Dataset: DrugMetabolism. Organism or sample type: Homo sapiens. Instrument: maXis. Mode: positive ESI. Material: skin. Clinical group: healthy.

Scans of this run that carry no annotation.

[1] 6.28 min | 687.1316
# mz,Height
81.0207,4.6
89.0559,6.2
115.0692,5.1
117.0872,5.0
133.0801,4.4
159.1331,5.7
175.1283,7.7
176.1337,4.6
215.1467,4.4
216.1310,4.4
217.1769,4.9
283.2584,4.8
371.2075,5.5
371.2314,4.4
381.2688,4.4
437.2911,4.9
438.2903,4.9
591.5611,5.8
603.4457,31.0
604.4464,11.6
605.4496,9.5
683.9661,5.5
684.4719,17.7
684.5486,7.4
684.9663,17.0
685.4122,9.6
685.4813,10.1
687.1379,100.0

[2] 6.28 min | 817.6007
# mz,Height
87.0402,3.6
101.0900,2.3
115.0715,5.6
117.0871,7.5
157.1201,3.7
159.1376,2.2
166.1261,2.0
175.1298,13.7
204.1514,2.4
233.1730,3.8
265.1921,2.5
309.2778,3.0
323.2297,2.2
337.1077,5.6
355.0688,2.7
367.2642,2.5
383.2629,2.2
525.3589,2.7
525.8547,3.1
735.5306,6.3
736.5255,2.9
736.5495,2.9
813.6438,4.4
815.1735,2.7
815.5283,8.5
815.8593,12.9
816.0861,2.9
817.6018,100.0

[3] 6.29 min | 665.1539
# mz,Height
87.0387,26.2
99.0763,22.2
101.0919,16.1
108.0821,44.6
115.0716,48.1
117.0871,82.0
137.1029,29.4
157.1179,16.6
159.1347,24.3
166.1267,44.2
175.1290,59.6
177.1102,17.8
195.1517,20.8
217.1756,13.8
233.1770,45.1
425.3109,14.7
493.3542,41.1
494.3583,18.0
495.2750,11.9
551.3262,23.8
607.3879,44.8
661.4604,12.4
661.9498,16.6
662.4583,100.0
662.9485,29.0
663.4146,12.6
663.4603,58.9
663.5301,25.9

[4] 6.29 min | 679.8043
# mz,Height
99.0754,4.6
115.0690,4.4
117.0877,5.1
133.0826,3.1
157.1183,5.0
175.1339,5.3
186.1241,7.4
207.1452,5.2
217.1784,4.2
233.1816,4.5
244.1607,4.6
267.1777,3.1
273.1926,3.7
337.1044,47.0
338.1075,14.9
351.2260,3.9
365.1376,100.0
366.1382,21.3
381.2448,3.1
389.2512,4.4
409.2701,3.9
438.2907,4.1
447.2944,6.0
467.8016,3.1
525.3503,4.2
603.4443,5.8
604.4508,4.2
677.4956,4.5

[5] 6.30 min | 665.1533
# mz,Height
87.0387,24.1
99.0724,14.2
108.0819,42.9
115.0715,39.9
117.0878,100.0
137.1019,32.6
146.1102,11.9
166.1248,18.3
175.1305,58.0
204.1559,15.1
207.1407,14.9
217.1780,13.8
233.1761,75.2
291.2181,28.0
349.2568,14.0
439.2085,17.7
483.3469,12.4
493.3452,16.3
494.3572,31.6
495.2642,24.3
496.2710,12.2
551.3213,28.7
607.3583,17.9
661.4566,20.6
662.4603,62.6
662.9586,57.3
663.4648,85.8
663.5173,29.1

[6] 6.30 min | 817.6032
# mz,Height
99.0761,3.1
108.0808,2.8
115.0701,6.5
117.0872,4.1
133.0809,2.2
137.1058,5.1
157.1199,2.7
166.1290,4.3
175.1291,7.3
228.8132,2.5
233.1753,6.7
337.1106,2.8
338.1121,2.7
355.0711,3.7
425.3084,2.3
467.3022,2.7
709.2007,2.3
735.5240,6.6
813.6332,3.4
814.6408,2.7
814.8767,2.1
815.5630,14.3
815.6299,2.7
815.7540,2.1
815.8502,2.8
815.8805,2.6
816.0591,6.4
817.5998,100.0

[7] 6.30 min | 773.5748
# mz,Height
101.0908,6.2
117.0884,6.3
159.1347,8.2
175.1297,4.2
186.1223,4.0
188.1034,2.7
207.1461,5.0
215.1435,4.9
217.1777,7.1
233.1768,2.8
235.1726,3.1
273.1879,2.8
369.7658,2.8
447.2890,4.2
500.3080,2.8
691.4985,11.7
692.4987,4.2
730.9668,4.1
758.9976,2.8
769.6773,7.0
770.1706,2.9
770.6780,13.1
771.5022,20.8
771.6829,6.4
771.8302,21.9
772.0065,5.4
772.0491,3.7
773.5750,100.0

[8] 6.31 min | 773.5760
# mz,Height
117.0856,5.3
133.0819,2.8
157.0961,2.3
159.1343,7.2
175.1305,3.0
177.1092,2.7
207.1479,2.9
215.1477,5.0
217.1745,4.0
233.1718,2.4
236.1665,2.6
273.1801,4.5
337.1036,3.2
409.2702,3.5
691.4941,9.3
692.4956,2.3
693.5040,2.7
769.5777,2.1
769.6237,2.3
769.6662,4.3
770.6190,2.5
770.6812,5.1
771.5024,15.4
771.5789,5.7
771.6883,4.3
771.8368,28.0
772.0188,7.2
773.5733,100.0

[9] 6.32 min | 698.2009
# mz,Height
83.0801,19.8
101.0935,14.8
117.0841,37.8
133.0823,29.7
159.1338,50.5
167.1335,12.4
177.1116,17.0
186.1202,11.7
205.1417,17.7
217.1773,52.3
233.1757,12.7
254.1369,12.0
299.2616,12.0
307.2587,12.4
331.2051,13.1
337.1048,22.3
356.2477,14.1
373.2632,16.6
415.9719,11.7
447.3009,18.4
498.9360,13.4
505.3353,11.7
563.3747,14.5
621.4102,16.3
695.5435,62.6
695.7120,12.4
696.5442,44.5
698.1943,100.0

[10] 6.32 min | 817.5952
# mz,Height
99.0753,4.7
101.0934,4.5
108.0826,5.7
115.0726,5.1
117.0877,21.4
157.1212,4.3
166.1264,6.4
175.1264,16.6
195.1437,7.0
217.1744,4.8
233.1759,19.9
239.0942,4.2
291.2142,6.8
425.3266,4.1
438.2880,5.6
599.4283,4.5
652.5869,5.4
735.5211,9.1
736.5210,6.8
757.5037,10.8
813.6187,13.1
814.5613,5.6
814.6529,6.0
815.0516,9.3
815.5630,35.7
815.8673,4.7
816.0684,22.1
817.6022,100.0

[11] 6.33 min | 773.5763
# mz,Height
87.0771,2.9
101.0922,4.1
115.0728,2.5
159.1375,3.7
171.1389,2.7
186.1221,6.4
207.1532,3.1
217.1809,5.9
233.1783,5.3
273.1936,3.1
337.1029,3.3
356.8766,3.0
363.9143,4.8
383.1801,2.6
412.3723,2.6
496.3249,3.1
691.5021,9.4
737.5008,3.0
769.6750,4.2
769.8464,2.9
770.1927,3.4
770.6760,6.3
771.5045,11.5
771.5889,4.1
771.6749,3.4
771.8397,21.8
772.0169,2.5
773.5726,100.0

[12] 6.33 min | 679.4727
# mz,Height
89.0533,4.5
101.0887,5.4
108.0825,3.7
117.0873,11.2
133.0847,3.5
157.1184,4.3
159.1340,7.4
175.1311,7.7
206.1338,3.6
207.1454,6.0
248.1626,3.7
337.1051,42.2
338.1092,9.7
339.1051,3.2
365.1372,100.0
366.1416,19.1
409.2679,5.5
409.7737,4.0
438.2902,5.0
467.3095,4.5
467.8032,3.4
563.3794,5.0
675.9294,6.2
676.1696,9.3
676.4315,12.9
676.6824,5.7
676.9380,5.2
677.4398,3.7

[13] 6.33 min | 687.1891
# mz,Height
81.0255,8.3
87.0752,9.3
89.0542,8.8
101.0905,7.7
103.0729,10.1
108.0806,8.8
117.0874,27.1
133.0796,9.8
137.1115,6.3
159.1317,12.8
160.1382,12.3
166.1257,17.3
175.1309,25.2
207.1393,7.2
217.1790,15.0
232.1354,8.2
233.1740,14.0
313.2009,9.4
438.2939,16.2
655.1605,6.6
657.8097,5.8
683.5161,6.1
684.4928,11.3
685.4368,100.0
685.5174,12.0

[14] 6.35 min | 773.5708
# mz,Height
99.0761,3.2
117.0855,8.3
159.1360,8.5
164.9729,3.6
191.0204,3.7
218.1813,4.3
234.8326,3.7
247.8279,5.9
263.2249,3.4
267.1778,3.2
317.1725,3.1
325.2164,3.7
365.1282,4.1
455.2453,7.3
583.3840,4.1
605.4510,3.3
691.4940,6.6
692.4877,3.1
753.8222,3.4
769.6672,9.6
770.2071,4.5
770.5915,8.5
770.6752,19.0
771.4950,3.5
771.5893,7.2
771.6827,5.5
771.8370,9.8
773.5725,100.0

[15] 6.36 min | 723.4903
# mz,Height
87.0408,2.2
101.0920,2.8
115.0734,2.3
117.0863,5.2
137.1031,3.2
159.1353,2.9
175.1324,9.2
217.1741,2.4
233.1748,5.5
291.2141,2.3
383.1406,4.5
384.1451,1.9
439.2039,12.0
440.2080,3.3
495.2653,21.7
496.2785,8.3
551.3278,30.4
552.3312,9.7
553.3425,4.2
607.3884,47.4
608.3911,18.1
609.4047,3.5
663.4543,100.0
664.4544,50.8
665.4595,15.4
685.4340,36.3
686.4327,7.9
720.7080,1.9

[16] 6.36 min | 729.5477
# mz,Height
81.0256,3.5
99.0768,6.2
108.0829,4.1
115.0694,5.8
117.0859,9.4
118.0891,3.2
137.1049,5.3
157.1210,6.4
159.1359,3.7
166.1260,6.2
171.0980,3.2
175.1283,11.1
186.1215,9.2
195.1483,3.5
206.1376,3.8
215.1506,5.9
233.1745,10.2
447.2946,4.2
505.3474,4.0
679.4667,3.3
685.4360,72.2
686.4457,38.1
687.1863,3.7
687.4313,9.0
726.4960,5.6
727.4743,15.2
727.8103,34.4
729.5452,100.0

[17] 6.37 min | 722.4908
# mz,Height
99.0762,1.6
108.0826,2.9
115.0714,1.5
117.0883,6.6
157.1195,3.4
166.1247,1.9
175.1292,7.7
178.1250,2.8
233.1741,3.2
383.1410,5.5
439.2015,8.5
440.2096,2.6
495.2673,21.1
496.2667,7.1
497.2740,1.7
551.3298,30.8
552.3287,9.9
553.3341,2.0
607.3889,47.3
608.3968,18.2
609.3970,4.7
663.3088,1.9
663.4528,100.0
663.5406,2.9
664.4574,44.8
665.4622,10.1
685.4360,15.5
686.4384,5.5

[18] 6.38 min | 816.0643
# mz,Height
87.0367,4.8
108.0830,3.1
117.0867,9.9
137.1044,4.9
166.1215,4.0
173.1241,2.6
175.1298,5.8
176.1307,3.1
199.1730,2.7
217.1771,6.1
233.1754,5.5
234.1809,2.7
244.1665,4.4
291.2145,3.0
294.2096,3.1
309.2942,3.0
554.3735,3.7
778.9830,2.7
811.5201,3.3
811.7937,4.7
812.0172,3.6
812.6313,3.6
813.1292,3.3
813.5891,7.0
813.6381,11.1
814.0844,5.8
814.5498,13.4
816.0619,100.0

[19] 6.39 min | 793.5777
# mz,Height
87.0399,15.4
99.0746,31.8
101.0909,30.2
108.0822,63.8
115.0727,29.8
117.0880,79.2
137.1041,57.0
157.1187,25.0
159.1340,23.5
166.1279,28.4
175.1313,75.8
204.1517,41.8
217.1735,16.6
233.1742,100.0
236.1626,16.1
262.1941,65.1
291.2162,25.0
320.2367,23.0
367.2682,21.7
789.5001,17.9
789.5977,19.5
789.7565,43.6
790.0023,47.2
790.2537,48.3
790.5067,21.5
790.6024,21.5
790.7489,18.6
791.6147,17.7

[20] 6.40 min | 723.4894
# mz,Height
108.0818,2.1
117.0878,3.5
133.0830,1.1
159.1384,1.0
175.1306,2.5
233.1745,1.7
327.0798,1.3
383.1393,2.5
384.1397,1.1
439.2033,6.5
440.2113,1.5
495.2652,15.1
496.2685,4.6
551.3274,17.1
552.3317,7.1
607.3914,28.7
608.3954,8.9
609.3970,4.1
663.4537,100.0
664.4562,41.9
665.4622,12.8
666.4637,1.1
685.4348,18.3
686.4395,6.6

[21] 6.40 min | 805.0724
# mz,Height
101.0935,29.3
117.0878,36.9
139.1003,22.3
157.0998,24.2
159.1329,36.3
175.1287,61.7
186.1206,55.2
215.1438,53.0
217.1850,29.0
233.1698,32.1
244.1642,27.3
273.1833,45.1
302.2033,28.4
371.2431,22.5
389.2498,38.0
447.2952,33.8
505.3361,26.5
563.3762,47.0
621.4186,27.3
679.4592,51.0
680.4629,24.5
737.5197,28.4
795.5348,25.3
801.0019,23.1
801.2589,27.3
801.5560,100.0
802.5657,53.2
803.5607,31.0

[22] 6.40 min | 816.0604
# mz,Height
101.0905,4.5
117.0875,10.1
133.0815,4.1
157.1000,2.9
159.1372,8.9
166.1241,2.8
175.1333,10.6
177.1132,3.2
195.1496,2.7
207.1448,3.6
233.1717,8.3
236.1666,7.2
273.1845,2.7
355.0695,2.8
381.2499,2.8
389.2587,3.6
407.2971,2.8
505.3424,3.6
679.4819,2.9
812.0034,7.8
812.2631,3.8
812.5061,5.3
813.0873,9.2
813.5440,2.7
813.6445,17.7
814.0737,4.0
814.5475,15.1
816.0596,100.0

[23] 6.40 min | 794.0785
# mz,Height
81.0256,15.9
87.0397,15.9
99.0770,21.6
101.0917,15.2
108.0817,53.9
115.0716,19.5
117.0890,74.1
137.1030,47.0
157.1174,24.0
159.1364,29.9
166.1295,22.6
175.1332,100.0
176.1329,19.7
177.1145,24.0
195.1489,15.0
204.1597,24.2
217.1786,26.8
233.1752,95.0
262.1929,24.9
291.2177,54.6
291.7159,28.5
320.7397,17.3
349.2625,15.0
790.0067,62.5
790.2551,27.8
790.5060,26.6
791.5132,17.1
791.8657,19.2

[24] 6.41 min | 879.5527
# mz,Height
87.0329,1.1
117.0894,1.1
160.1341,1.3
175.1288,1.8
216.1357,1.1
217.1033,100.0
217.1801,2.1
218.1057,10.2
261.2242,1.3
262.1986,1.2
276.1585,2.0
283.2718,1.5
307.2573,1.4
309.2726,2.4
337.1008,1.7
480.9640,1.3
612.4375,1.6
659.4352,1.8
820.2208,1.8
820.8616,1.7
823.2542,1.4
832.8169,1.5
874.5815,1.4
875.0959,2.2
875.6410,17.2
876.6472,19.3
877.6537,9.2
877.8537,2.1

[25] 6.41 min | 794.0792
# mz,Height
99.0759,25.6
101.0917,24.7
108.0813,26.7
115.0706,28.4
117.0882,67.7
133.0837,21.3
137.1023,26.2
157.1204,17.6
159.1370,29.0
166.1252,36.4
175.1318,100.0
177.1097,28.8
195.1470,28.4
204.1515,33.8
217.1808,18.9
233.1757,96.8
234.1782,17.2
251.1865,18.5
262.1951,45.6
283.2665,25.0
291.2150,52.5
657.4753,17.4
790.0063,34.0
790.2516,59.8
790.5083,46.9
790.6110,32.9
790.8519,24.1
791.1857,18.9

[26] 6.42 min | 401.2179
# mz,Height
105.0396,8.1
163.0700,11.0
213.1116,7.5
249.1188,6.0
264.0251,5.4
264.0936,6.9
278.0896,6.2
290.9326,6.5
335.9915,6.0
345.6571,6.7
352.6770,100.0
353.1769,27.7
353.6788,15.0
354.1813,23.5
357.9979,14.4
360.1841,5.4
364.0455,6.2
368.0038,5.2
368.9940,6.2
377.0110,12.1
377.9428,6.0
378.0021,8.3
389.7004,9.4
390.7117,5.4
399.2338,11.3
399.2668,6.5
399.3104,43.7
401.2193,5.4

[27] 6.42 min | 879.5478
# mz,Height
101.0554,1.1
101.0910,1.6
108.0829,1.2
117.0926,2.1
137.0970,1.2
157.1232,1.1
166.1263,1.1
175.1281,1.9
217.1035,100.0
217.1799,2.0
218.1073,6.2
219.1204,1.8
283.2623,2.3
309.2814,2.6
309.8555,1.3
325.2576,1.2
337.0980,1.2
433.2929,1.4
801.4865,1.2
820.2037,1.2
833.9717,1.4
837.5091,1.4
875.6386,17.0
876.1098,1.3
876.5895,4.6
876.6462,18.5
877.0949,1.2
877.6570,7.6

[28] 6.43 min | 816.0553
# mz,Height
81.0291,5.1
99.0748,4.1
101.0923,6.2
103.0718,4.3
117.0867,23.3
133.0804,6.7
137.1067,5.1
159.1365,22.5
167.0518,3.8
175.1313,7.1
177.1130,4.3
207.1527,4.8
217.1743,8.1
233.1712,3.8
235.1652,4.3
236.1679,9.0
265.1852,3.8
337.1148,3.8
355.0694,4.8
503.1040,4.0
621.4233,4.6
634.5800,4.6
812.0098,7.3
812.2657,10.3
812.5410,7.8
812.6256,6.4
813.6393,36.6
816.0625,100.0

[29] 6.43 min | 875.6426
# mz,Height
99.0784,7.0
156.9889,3.2
217.1027,100.0
217.1778,12.4
218.1005,3.2
233.1785,3.2
235.1644,7.0
282.2092,3.4
309.2654,3.3
337.0946,5.9
344.8854,3.5
365.2117,3.8
389.2737,3.4
447.3152,3.9
513.3313,3.4
532.7628,3.2
671.4451,4.1
820.1988,6.1
822.8900,4.7
833.7735,4.9
834.7812,3.5
835.5538,5.1
871.5412,3.3
871.6701,4.4
873.0900,4.3
873.6409,5.0
873.6740,5.2
875.6444,76.7

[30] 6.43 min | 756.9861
# mz,Height
99.0784,17.4
101.0898,19.3
115.0700,21.0
117.0866,42.0
118.0952,15.4
133.0830,28.2
159.1358,52.1
175.1341,29.2
177.1113,14.4
186.1238,16.1
204.1484,15.1
217.1794,53.1
236.1627,35.7
291.2192,13.4
309.2809,17.7
365.1294,15.7
411.3608,22.3
445.2331,26.6
466.3004,16.1
692.4078,18.4
712.9521,15.4
719.6977,13.4
736.8270,14.4
753.4803,14.7
753.5826,100.0
754.5294,30.1
754.5887,26.9
756.9818,60.7

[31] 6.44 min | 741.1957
# mz,Height
117.0869,31.3
159.1354,68.3
175.1315,33.1
186.1190,17.1
207.1479,39.2
217.1805,21.2
225.0430,29.6
233.1755,21.7
239.0905,19.0
281.0510,32.5
299.0607,100.0
300.0625,47.3
301.0582,20.6
355.0719,25.2
356.0700,24.0
359.0251,33.1
361.0295,16.9
415.0345,32.5
429.0864,34.8
431.0830,20.6
438.2899,27.1
503.1066,65.6
504.1103,19.8
505.1062,17.7
663.4636,17.5
737.5914,24.4
738.5878,23.3
739.5765,20.4

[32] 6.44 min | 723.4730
# mz,Height
89.0546,3.5
117.0876,5.7
159.1329,3.4
175.1331,2.9
217.1779,1.5
233.1719,2.6
291.2146,2.2
309.2683,1.5
383.1400,2.9
439.2043,4.9
495.2673,12.5
496.2698,2.4
497.2685,1.4
551.3292,23.4
552.3307,9.0
553.3394,1.5
607.3901,32.1
608.3944,16.8
609.3882,5.1
663.4532,100.0
664.4573,41.6
665.4600,8.2
666.4522,1.6
666.4812,1.7
685.4328,22.8
686.4458,7.1
719.9968,2.2
720.5018,1.5

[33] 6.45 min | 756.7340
# mz,Height
81.0268,11.8
89.0546,12.4
99.0773,12.0
101.0911,16.6
117.0866,22.9
144.0748,9.0
159.1314,29.7
175.1277,10.5
177.1106,14.8
178.1298,16.4
207.1467,21.0
215.1468,14.2
217.1838,20.5
233.1735,23.6
236.1671,9.2
294.7224,9.0
309.2823,8.7
337.1093,17.9
445.2331,15.7
663.4669,13.1
692.3810,9.6
726.5837,10.3
753.4660,9.0
753.5817,100.0
754.1790,10.9
754.5212,12.0
754.5873,44.8
756.7285,59.6

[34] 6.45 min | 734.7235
# mz,Height
80.0488,29.4
89.0561,30.2
101.0925,33.9
108.0812,30.2
117.0838,27.8
159.1360,100.0
175.1283,41.9
177.1114,23.0
215.1488,23.4
217.1823,36.7
233.1746,23.8
236.1648,41.1
247.8271,27.0
313.1956,22.2
371.2411,25.4
389.2534,23.0
401.2663,25.8
448.3117,21.0
487.3347,18.1
496.3298,23.8
496.8341,21.0
505.3427,25.8
554.3992,20.2
598.2795,18.5
731.5509,23.4
732.4791,23.4
732.5668,23.4
734.7232,58.8

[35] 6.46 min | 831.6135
# mz,Height
99.0850,5.3
101.0913,5.7
115.0722,5.2
117.0897,22.0
157.1208,16.8
159.1353,9.7
173.0756,7.9
175.1321,12.5
186.1219,6.7
215.1499,9.0
217.1780,6.1
224.1719,8.5
233.1688,6.6
236.1662,8.7
273.1899,5.4
282.2023,5.8
283.2798,6.1
291.2171,6.3
476.8367,5.7
496.3320,5.9
525.3620,6.6
603.4093,5.2
680.4615,5.6
795.5084,5.4
828.6308,5.4
829.5552,7.8
829.6461,9.0
831.6159,100.0

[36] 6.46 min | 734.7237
# mz,Height
81.0262,23.8
87.0755,16.3
101.0932,19.5
108.0791,11.2
117.0852,48.7
133.0852,15.8
159.1368,38.4
167.1313,15.5
175.1335,22.9
177.1056,17.8
178.1232,9.7
184.0882,12.3
209.1329,9.7
217.1774,28.4
221.1356,16.0
265.1923,10.3
291.2011,9.7
369.7882,9.7
467.3092,16.3
496.3183,19.8
505.3387,11.2
516.8580,11.2
712.9461,12.3
731.5632,16.6
731.9285,10.0
732.1595,23.8
732.2411,12.3
734.7142,100.0

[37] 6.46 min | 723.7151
# mz,Height
101.0907,4.6
108.0781,3.9
115.0706,3.6
117.0875,12.5
155.0962,4.5
157.1236,5.8
159.1363,11.0
175.1313,9.5
176.1345,3.7
217.1798,11.0
218.1884,3.6
233.1752,6.8
349.2608,4.1
439.2001,8.3
495.2660,28.4
496.2711,4.7
551.3281,37.1
552.3297,13.8
553.3341,3.3
607.3924,37.4
608.3937,24.6
609.3969,3.7
663.4536,100.0
664.4553,41.0
665.4677,10.4
685.4338,29.3
686.4496,4.2
723.7141,18.7

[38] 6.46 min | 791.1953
# mz,Height
81.0262,37.4
87.0771,15.5
99.0748,16.6
101.0928,32.1
117.0865,67.1
159.1378,79.5
166.1255,18.4
175.1324,75.2
207.1446,15.5
217.1774,30.0
233.1735,59.4
262.1979,28.6
275.2255,32.5
283.2646,18.4
307.2664,16.2
445.2295,24.0
587.4105,14.8
607.3881,14.8
745.9808,27.6
787.0257,29.7
787.5911,100.0
788.0317,30.4
788.6022,58.7
789.0095,22.3
789.1864,22.3
789.2602,15.2
789.4905,23.7
789.5952,50.2

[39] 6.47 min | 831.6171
# mz,Height
81.0260,7.9
99.0727,8.8
101.0930,13.3
103.0725,6.0
117.0876,23.6
137.1071,6.7
173.0739,11.2
175.1309,10.9
186.1204,11.4
217.1771,11.5
233.1743,9.0
273.1862,7.3
283.2651,7.8
325.2182,11.3
380.2467,6.5
438.2783,6.2
447.2979,5.9
485.3296,5.9
519.4142,7.6
525.8502,7.3
699.9714,6.2
776.5046,11.9
789.7545,8.3
790.0037,5.8
828.5367,6.0
828.6193,7.4
829.6249,14.3
831.6220,100.0

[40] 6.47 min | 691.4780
# mz,Height
89.0539,7.2
99.0743,7.4
101.0921,6.4
108.0774,12.6
117.0858,10.3
133.0805,6.4
159.1349,18.5
175.1307,20.6
177.1109,9.0
195.1495,7.5
217.1757,10.5
227.2008,7.7
233.1694,8.2
236.1595,8.2
273.1918,6.5
283.2678,7.5
389.2509,6.4
445.2812,8.0
679.4540,9.7
687.4648,15.7
687.5095,6.7
687.7921,14.4
688.1364,22.1
688.3383,8.7
688.4710,15.4
688.5316,9.2
688.9976,6.7
691.4761,100.0

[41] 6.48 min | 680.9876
# mz,Height
81.0269,4.5
99.0768,2.2
101.0909,3.3
115.0719,2.2
117.0854,10.2
159.1347,6.8
207.1455,3.5
215.1467,2.8
217.1753,2.6
233.1735,3.7
236.1710,3.3
247.8314,3.1
265.1940,2.8
267.1744,3.7
273.1872,3.7
323.2273,2.2
337.1049,46.0
338.1126,3.7
351.2327,2.4
365.1369,100.0
366.1402,20.0
367.1399,3.1
380.2453,2.9
409.2719,3.1
409.7664,2.6
447.2997,2.9
496.8329,2.5
679.4425,4.0

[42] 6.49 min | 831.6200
# mz,Height
101.0886,8.6
115.0715,8.8
117.0866,18.7
173.0766,8.2
175.1324,7.0
176.1206,8.9
177.1222,12.8
215.1490,15.9
233.1734,13.7
244.1588,7.4
247.8233,8.6
253.1761,7.4
318.8965,6.6
323.2574,7.7
331.2128,13.0
360.2478,13.4
365.1750,7.7
389.2400,9.9
438.2820,11.4
447.2904,7.4
496.3329,7.6
562.3730,7.2
583.4246,9.3
737.4921,7.0
776.8488,6.9
827.6071,7.0
829.6339,20.3
831.6137,100.0

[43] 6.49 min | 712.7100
# mz,Height
89.0553,10.8
101.0918,8.2
117.0870,38.6
133.0762,12.0
159.1374,43.2
175.1283,24.9
185.1534,8.4
207.1482,27.3
217.1753,19.2
218.1787,9.8
225.1711,7.9
233.1692,26.9
269.1350,8.2
270.7153,8.2
279.1853,8.4
291.2101,8.9
294.1983,13.0
307.2669,9.4
331.1833,7.9
337.7544,8.2
365.1357,10.1
367.1548,7.9
505.3372,12.5
545.2723,8.9
653.9568,9.6
709.5576,53.2
710.5659,52.1
712.7063,100.0

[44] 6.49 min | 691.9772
# mz,Height
81.0244,17.5
103.0697,23.2
108.0762,10.4
117.0872,30.7
155.0929,9.6
159.1370,34.9
162.1204,11.7
166.1261,18.2
175.1338,21.1
178.1254,14.3
186.1387,10.7
207.1482,31.8
217.1810,27.3
233.1722,41.9
240.0475,10.2
253.8498,9.6
283.2607,14.1
323.2291,15.4
389.2671,11.5
563.3782,14.1
621.4236,10.7
679.4601,11.7
688.4769,18.5
689.0137,16.9
689.4362,21.4
689.5323,22.9
690.4407,79.7
691.9750,100.0

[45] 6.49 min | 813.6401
# mz,Height
81.0324,3.8
137.1009,3.6
159.1378,3.2
175.1311,4.8
178.1215,3.5
199.1709,4.4
233.1669,3.8
284.2676,4.4
299.0582,4.3
305.8709,3.3
307.2677,5.6
362.9176,3.6
365.1375,8.7
402.9302,5.6
409.2723,3.6
505.3279,4.3
525.3350,3.5
680.4590,4.1
717.5240,3.6
800.5272,3.3
809.5660,6.6
809.7051,4.6
810.5759,5.0
811.5018,3.6
811.6206,27.1
811.7528,10.0
812.0249,5.5
813.6425,100.0

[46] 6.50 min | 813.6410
# mz,Height
89.0540,2.9
117.0869,4.5
133.0903,3.1
159.1239,3.0
175.1280,6.6
195.1047,2.9
233.1716,4.2
279.2046,3.1
283.2585,2.9
307.2584,6.5
332.2224,3.1
337.1122,4.8
360.2609,3.0
365.1374,2.9
380.2377,3.0
408.2524,4.3
496.3444,4.4
499.3181,3.3
598.7265,2.9
809.6022,3.4
809.6924,7.9
810.5920,3.5
810.6213,3.8
811.5038,5.3
811.6251,35.4
811.7568,4.6
811.7980,4.7
813.6432,100.0

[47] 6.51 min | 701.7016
# mz,Height
81.0230,37.4
89.0564,28.9
101.0930,28.6
117.0842,41.8
133.0822,14.6
159.1340,42.5
196.1570,12.6
217.1791,32.6
223.1151,11.9
224.1736,14.3
283.2646,13.6
294.2021,11.9
294.8257,11.9
335.2289,13.9
337.1011,14.3
358.9270,16.0
365.1388,26.2
471.3346,19.0
487.4127,11.9
540.7122,14.6
621.3096,12.2
640.9019,12.2
690.4442,12.9
698.5306,23.1
699.4665,21.8
699.5416,18.0
699.9756,17.7
701.7050,100.0

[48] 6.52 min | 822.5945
# mz,Height
87.0411,11.7
101.0968,18.2
108.0800,16.2
115.0714,21.7
117.0881,91.2
118.0926,13.7
137.1037,65.8
157.1204,29.9
159.1360,18.8
166.1272,25.6
175.1301,100.0
176.1343,15.1
185.1157,12.5
233.1719,69.5
234.1778,20.2
262.1986,24.2
291.2156,30.2
309.2245,22.8
337.0957,19.1
349.2608,24.5
407.3055,18.2
425.3137,19.7
523.4003,12.0
525.3577,13.1
621.4260,12.5
818.6005,17.7
819.6176,26.2
819.9269,12.0

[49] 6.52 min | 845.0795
# mz,Height
87.0517,4.4
117.0858,4.9
133.0809,6.1
166.1188,4.5
175.1293,11.5
206.1381,8.3
217.1774,8.2
233.1739,6.5
272.1842,4.7
505.3159,6.4
717.7320,4.8
764.5154,4.8
771.6664,4.7
800.7538,4.8
841.3116,4.7
841.5795,51.9
841.9151,43.9
842.0995,4.9
842.2435,31.0
842.5381,7.5
842.5937,31.5
842.7049,6.0
842.7830,5.3
842.9215,13.6
842.9867,8.1
843.1064,7.1
843.5720,27.3
845.0827,100.0

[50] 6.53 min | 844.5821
# mz,Height
99.0768,3.1
101.0925,2.7
108.0855,2.3
117.0909,3.9
133.0831,5.6
157.1201,5.1
159.1352,2.7
166.1188,2.4
175.1313,3.7
186.1276,2.3
217.1748,2.5
233.1658,3.3
236.1673,2.8
309.2804,2.5
338.1092,2.3
365.1371,2.4
505.3382,3.0
655.3902,2.5
795.5419,2.7
840.6550,7.3
841.5786,13.2
841.6551,3.2
841.9128,27.5
842.0950,4.8
842.2469,13.6
842.5830,13.7
842.9296,4.6
844.5803,100.0

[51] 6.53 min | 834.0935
# mz,Height
99.0761,31.4
101.0922,22.7
115.0716,17.5
115.1154,16.5
117.0884,47.9
175.1327,22.4
233.1748,40.6
244.1688,52.4
247.8271,16.2
273.1834,38.4
283.2690,16.7
293.2048,17.7
302.2088,26.9
313.1956,16.7
389.2498,19.9
445.2877,18.0
447.3000,19.2
505.3323,19.9
554.8753,16.2
563.3760,38.4
621.4227,19.0
679.4637,17.0
737.5075,24.2
795.5456,20.9
830.0511,19.7
830.5748,17.5
831.0649,17.7
831.6159,100.0
